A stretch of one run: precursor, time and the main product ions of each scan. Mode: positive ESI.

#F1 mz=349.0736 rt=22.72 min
- add_peak(148.076, 100)
- add_peak(149.080, 10)
- add_peak(349.074, 11)

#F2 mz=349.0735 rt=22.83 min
- add_peak(122.097, 2)
- add_peak(148.076, 100)
- add_peak(149.080, 11)
- add_peak(197.051, 2)
- add_peak(267.150, 2)
- add_peak(349.074, 10)

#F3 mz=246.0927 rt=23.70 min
- add_peak(120.045, 49)
- add_peak(121.048, 2)
- add_peak(134.060, 17)
- add_peak(155.016, 1)
- add_peak(166.087, 1)
- add_peak(197.034, 1)
- add_peak(208.062, 1)
- add_peak(217.066, 4)
- add_peak(246.093, 100)

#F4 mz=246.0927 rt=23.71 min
- add_peak(119.061, 1)
- add_peak(120.045, 49)
- add_peak(121.048, 2)
- add_peak(134.060, 19)
- add_peak(155.016, 1)
- add_peak(166.087, 1)
- add_peak(197.033, 1)
- add_peak(217.067, 4)
- add_peak(246.093, 100)

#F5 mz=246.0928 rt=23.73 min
- add_peak(119.061, 1)
- add_peak(120.045, 47)
- add_peak(121.048, 2)
- add_peak(134.060, 18)
- add_peak(155.017, 2)
- add_peak(166.086, 1)
- add_peak(197.034, 2)
- add_peak(217.067, 4)
- add_peak(246.093, 100)

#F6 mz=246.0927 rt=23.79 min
- add_peak(109.065, 1)
- add_peak(119.061, 2)
- add_peak(120.045, 51)
- add_peak(121.048, 2)
- add_peak(134.060, 19)
- add_peak(155.016, 2)
- add_peak(166.087, 1)
- add_peak(197.032, 2)
- add_peak(217.067, 5)
- add_peak(246.093, 100)

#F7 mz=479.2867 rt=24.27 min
- add_peak(57.071, 40)
- add_peak(276.135, 9)
- add_peak(294.145, 4)
- add_peak(342.183, 10)
- add_peak(360.193, 100)
- add_peak(361.196, 10)
- add_peak(378.204, 20)
- add_peak(379.206, 2)

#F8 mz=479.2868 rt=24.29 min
- add_peak(57.071, 38)
- add_peak(276.135, 9)
- add_peak(294.147, 3)
- add_peak(342.182, 8)
- add_peak(360.193, 100)
- add_peak(361.195, 9)
- add_peak(378.203, 20)

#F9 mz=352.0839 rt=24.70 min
- add_peak(164.107, 4)
- add_peak(186.989, 3)
- add_peak(188.984, 4)
- add_peak(292.046, 21)
- add_peak(293.050, 100)
- add_peak(294.043, 96)
- add_peak(295.046, 8)
- add_peak(308.074, 3)
- add_peak(309.066, 4)
- add_peak(352.086, 7)

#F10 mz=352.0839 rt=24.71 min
- add_peak(164.108, 4)
- add_peak(188.984, 4)
- add_peak(208.080, 3)
- add_peak(292.046, 21)
- add_peak(293.050, 100)
- add_peak(294.043, 97)
- add_peak(295.045, 8)
- add_peak(308.074, 3)
- add_peak(309.067, 4)
- add_peak(352.086, 8)

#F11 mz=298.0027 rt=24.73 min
- add_peak(121.089, 3)
- add_peak(134.060, 16)
- add_peak(148.076, 100)
- add_peak(149.080, 6)
- add_peak(298.003, 20)

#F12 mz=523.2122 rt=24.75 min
- add_peak(108.045, 5)
- add_peak(148.076, 9)
- add_peak(164.107, 8)
- add_peak(174.132, 100)
- add_peak(175.134, 3)
- add_peak(186.989, 13)
- add_peak(229.000, 10)
- add_peak(292.047, 29)
- add_peak(307.069, 3)
- add_peak(350.088, 11)

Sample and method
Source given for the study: environmental samples
Method: hydroxyl derivatization
Material: fracking fluid
Study: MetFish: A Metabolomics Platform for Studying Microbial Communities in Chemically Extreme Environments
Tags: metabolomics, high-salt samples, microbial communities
